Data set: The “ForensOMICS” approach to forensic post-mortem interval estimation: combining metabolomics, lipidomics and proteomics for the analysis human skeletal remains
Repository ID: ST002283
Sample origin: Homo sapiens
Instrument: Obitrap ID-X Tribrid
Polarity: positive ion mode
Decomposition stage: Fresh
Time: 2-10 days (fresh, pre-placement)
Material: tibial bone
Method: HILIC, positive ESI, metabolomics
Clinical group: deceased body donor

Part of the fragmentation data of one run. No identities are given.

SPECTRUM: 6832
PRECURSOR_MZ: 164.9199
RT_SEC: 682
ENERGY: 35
* 78.029[100.0%]
* 158.837[99.8%]
* 164.920[98.8%]
* 107.016[90.4%]
$$$$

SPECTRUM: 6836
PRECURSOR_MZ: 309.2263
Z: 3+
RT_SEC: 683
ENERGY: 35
* 173.462[100.0%]
* 562.573[21.8%]
* 844.637[18.8%]
* 332.733[18.3%]
* 557.811[17.3%]
* 255.106[17.2%]
* 425.200[17.1%]
* 489.369[16.5%]
* 304.650[16.3%]
* 419.234[16.2%]
* 236.991[16.2%]
* 182.982[15.2%]
* 232.970[15.0%]
* 199.735[13.9%]
* 193.177[13.9%]
* 160.358[13.3%]
* 175.966[12.5%]
* 151.452[12.3%]
* 117.761[11.8%]
* 122.248[11.7%]
* 125.846[11.0%]
* 95.138[8.6%]
$$$$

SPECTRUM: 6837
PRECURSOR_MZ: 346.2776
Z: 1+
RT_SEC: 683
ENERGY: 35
* 75.026[100.0%]
* 93.036[99.1%]
* 304.229[93.4%]
* 117.072[47.9%]
* 76.891[23.3%]
* 68.904[21.9%]
* 91.916[21.0%]
* 110.067[20.9%]
* 217.059[20.0%]
$$$$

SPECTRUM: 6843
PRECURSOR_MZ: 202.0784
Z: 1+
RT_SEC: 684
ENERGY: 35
* 202.077[100.0%]
* 94.108[3.4%]
* 172.901[2.7%]
* 101.062[2.6%]
$$$$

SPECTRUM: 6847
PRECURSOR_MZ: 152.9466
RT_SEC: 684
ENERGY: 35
* 117.099[100.0%]
* 124.930[91.3%]
* 91.054[91.2%]
* 141.817[86.2%]
$$$$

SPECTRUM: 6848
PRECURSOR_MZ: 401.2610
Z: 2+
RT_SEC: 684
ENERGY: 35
* 173.457[100.0%]
* 173.467[45.6%]
* 133.085[28.2%]
* 419.249[22.8%]
* 270.826[21.8%]
* 212.464[21.2%]
* 176.406[20.7%]
* 294.533[20.6%]
* 304.607[20.4%]
* 178.680[19.5%]
* 89.059[19.2%]
* 177.582[19.0%]
* 187.301[17.3%]
* 177.593[17.1%]
* 112.955[17.0%]
* 115.636[16.9%]
* 103.460[13.4%]
* 96.722[13.3%]
* 95.131[12.4%]
* 93.608[11.1%]
$$$$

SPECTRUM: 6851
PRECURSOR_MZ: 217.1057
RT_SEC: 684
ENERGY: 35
* 155.070[100.0%]
* 80.947[99.4%]
* 173.080[90.1%]
* 111.043[88.4%]
* 217.104[70.9%]
* 85.864[62.9%]
* 89.015[62.7%]
* 98.911[54.5%]
$$$$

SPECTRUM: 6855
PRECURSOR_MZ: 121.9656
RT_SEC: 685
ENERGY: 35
* 93.057[100.0%]
* 53.956[64.9%]
* 69.100[58.6%]
* 60.045[54.9%]
* 98.069[54.2%]
$$$$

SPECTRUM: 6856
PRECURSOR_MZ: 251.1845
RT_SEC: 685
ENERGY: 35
* 59.049[100.0%]
* 98.984[44.8%]
* 140.074[14.0%]
* 71.080[13.6%]
* 121.122[13.0%]
* 54.981[12.0%]
$$$$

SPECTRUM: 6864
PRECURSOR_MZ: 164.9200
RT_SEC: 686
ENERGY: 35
* 140.010[100.0%]
* 61.962[97.5%]
* 91.111[93.6%]
* 84.640[93.0%]
* 63.139[90.5%]
* 76.839[88.7%]
* 109.223[86.0%]
* 81.586[82.8%]
$$$$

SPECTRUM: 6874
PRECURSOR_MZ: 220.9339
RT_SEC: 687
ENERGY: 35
* 90.976[100.0%]
* 58.065[34.3%]
* 129.915[19.7%]
* 76.043[19.5%]
* 169.195[17.4%]
* 89.925[13.5%]
$$$$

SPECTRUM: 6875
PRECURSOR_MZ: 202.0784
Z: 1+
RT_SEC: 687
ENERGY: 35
* 202.077[100.0%]
* 62.896[4.4%]
* 67.010[4.1%]
* 57.027[4.0%]
* 53.988[2.9%]
$$$$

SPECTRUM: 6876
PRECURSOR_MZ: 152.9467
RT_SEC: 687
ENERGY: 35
* 98.025[100.0%]
* 120.020[94.4%]
* 78.050[94.0%]
* 60.908[88.6%]
* 77.983[87.5%]
$$$$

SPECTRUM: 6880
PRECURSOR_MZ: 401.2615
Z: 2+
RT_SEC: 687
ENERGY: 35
* 173.457[100.0%]
* 173.466[41.9%]
* 480.966[27.7%]
* 580.321[25.5%]
* 133.085[25.1%]
* 259.148[23.7%]
* 205.956[22.7%]
* 212.174[21.6%]
* 246.265[20.6%]
* 256.142[20.3%]
* 220.842[20.1%]
* 255.787[20.0%]
* 166.522[19.2%]
* 143.807[19.0%]
* 177.112[17.4%]
* 109.077[17.3%]
* 141.271[17.0%]
* 125.549[15.3%]
* 107.434[14.4%]
* 112.822[13.6%]
* 99.279[13.3%]
* 99.282[13.0%]
$$$$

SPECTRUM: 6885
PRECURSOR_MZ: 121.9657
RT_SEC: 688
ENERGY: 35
* 93.057[100.0%]
* 94.065[87.0%]
* 64.924[55.7%]
* 98.025[48.4%]
$$$$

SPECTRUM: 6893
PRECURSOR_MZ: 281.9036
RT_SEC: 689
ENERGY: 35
* 90.976[100.0%]
* 70.001[64.6%]
* 127.112[53.3%]
* 136.944[52.3%]
$$$$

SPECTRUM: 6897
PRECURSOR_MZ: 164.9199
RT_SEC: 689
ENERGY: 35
* 164.920[100.0%]
* 126.021[83.5%]
* 154.173[73.2%]
$$$$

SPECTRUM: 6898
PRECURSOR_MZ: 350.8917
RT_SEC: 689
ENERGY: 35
* 151.096[100.0%]
* 90.976[84.9%]
* 236.030[78.7%]
* 277.285[76.0%]
* 60.957[68.3%]
* 82.876[68.3%]
* 82.927[65.0%]
* 203.872[60.8%]
* 73.002[60.1%]
$$$$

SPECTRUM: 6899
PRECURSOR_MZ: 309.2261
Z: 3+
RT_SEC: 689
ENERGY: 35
* 147.360[100.0%]
* 173.459[96.3%]
* 173.466[89.6%]
* 147.369[85.7%]
* 718.388[65.7%]
* 147.350[64.5%]
* 287.857[63.9%]
* 434.733[62.3%]
* 287.296[61.2%]
* 291.284[56.8%]
* 147.332[55.0%]
* 245.182[54.2%]
* 145.549[54.0%]
* 147.847[51.9%]
* 134.091[48.8%]
* 147.314[48.2%]
* 140.438[47.5%]
* 151.669[47.1%]
* 144.516[46.7%]
* 147.380[46.4%]
* 129.025[45.8%]
* 147.341[43.9%]
$$$$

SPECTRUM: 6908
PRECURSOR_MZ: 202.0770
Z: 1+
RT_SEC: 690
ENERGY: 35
* 202.077[100.0%]
* 173.464[9.0%]
* 173.456[3.7%]
* 74.066[3.7%]
* 129.130[3.5%]
* 155.720[3.4%]
$$$$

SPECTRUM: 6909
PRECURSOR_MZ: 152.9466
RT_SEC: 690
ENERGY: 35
* 108.044[100.0%]
* 76.581[98.7%]
* 131.179[92.8%]
* 117.604[91.0%]
* 72.103[88.7%]
* 51.720[87.5%]
* 51.533[83.7%]
* 130.632[82.9%]
* 60.102[80.6%]
* 64.763[75.9%]
* 51.020[74.7%]
$$$$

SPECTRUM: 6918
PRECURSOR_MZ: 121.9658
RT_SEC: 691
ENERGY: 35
* 93.057[100.0%]
* 94.065[79.0%]
$$$$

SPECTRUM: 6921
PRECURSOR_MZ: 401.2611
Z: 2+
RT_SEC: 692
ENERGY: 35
* 173.458[100.0%]
* 147.355[89.2%]
* 89.059[83.3%]
* 147.362[77.4%]
* 133.085[75.7%]
* 327.653[68.8%]
* 147.345[66.4%]
* 147.372[53.8%]
* 173.466[49.7%]
* 140.555[48.1%]
* 147.382[47.8%]
* 329.459[47.3%]
* 252.844[46.0%]
* 225.315[45.8%]
* 272.641[44.4%]
* 147.336[44.0%]
* 198.260[43.6%]
* 126.202[38.2%]
* 147.390[38.1%]
* 147.500[36.9%]
* 159.651[36.9%]
* 132.304[36.1%]
$$$$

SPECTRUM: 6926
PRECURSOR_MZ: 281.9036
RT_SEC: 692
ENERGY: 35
* 90.976[100.0%]
* 65.942[59.1%]
* 115.143[54.5%]
* 169.081[54.0%]
* 184.835[52.2%]
* 116.039[50.4%]
* 74.065[50.3%]
* 264.284[48.2%]
* 97.949[48.1%]
* 182.222[47.9%]
* 261.270[47.6%]
* 135.027[46.9%]
$$$$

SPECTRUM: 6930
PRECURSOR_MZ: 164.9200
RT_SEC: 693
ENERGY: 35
* 164.920[100.0%]
* 67.097[69.3%]
* 81.115[68.8%]
* 162.148[64.6%]
* 50.000[62.2%]
* 88.053[57.7%]
$$$$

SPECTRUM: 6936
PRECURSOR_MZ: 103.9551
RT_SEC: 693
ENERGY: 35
* 58.065[100.0%]
* 62.929[83.9%]
* 60.080[44.1%]
* 67.932[38.4%]
$$$$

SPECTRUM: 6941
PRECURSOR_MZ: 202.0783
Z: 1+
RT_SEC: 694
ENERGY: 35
* 202.077[100.0%]
* 173.462[9.5%]
* 191.304[3.6%]
* 65.741[3.5%]
* 61.417[3.5%]
* 96.678[3.4%]
* 80.647[3.2%]
* 59.590[3.1%]
* 150.171[3.1%]
* 182.575[3.0%]
* 124.866[2.9%]
* 86.348[2.9%]
$$$$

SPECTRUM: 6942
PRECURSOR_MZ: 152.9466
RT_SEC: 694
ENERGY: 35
* 147.361[100.0%]
* 147.351[97.1%]
* 147.370[74.0%]
* 147.342[62.1%]
* 64.800[60.4%]
* 125.370[56.3%]
* 71.824[53.0%]
* 90.175[50.6%]
* 77.152[50.0%]
* 64.615[49.8%]
* 55.201[49.4%]
* 74.704[48.5%]
* 61.194[47.1%]
* 102.021[46.3%]
* 97.348[45.1%]
* 101.751[44.6%]
* 73.420[44.3%]
* 117.969[43.6%]
$$$$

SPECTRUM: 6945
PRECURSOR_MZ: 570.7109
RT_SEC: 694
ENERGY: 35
* 173.464[100.0%]
* 173.455[27.7%]
* 415.531[14.2%]
* 118.314[12.5%]
* 98.223[11.7%]
* 74.704[11.5%]
* 89.822[11.3%]
* 165.278[11.3%]
* 87.720[11.2%]
* 117.503[10.9%]
* 160.453[10.9%]
* 328.879[10.7%]
* 294.842[10.5%]
* 203.205[9.9%]
$$$$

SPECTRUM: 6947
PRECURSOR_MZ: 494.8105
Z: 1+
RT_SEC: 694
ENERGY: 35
* 279.905[100.0%]
* 454.854[95.2%]
* 385.152[93.4%]
* 300.022[86.2%]
* 260.051[84.7%]
* 78.094[84.1%]
* 196.896[83.3%]
* 414.048[81.3%]
* 153.018[75.9%]
* 199.947[74.0%]
* 82.119[69.8%]
$$$$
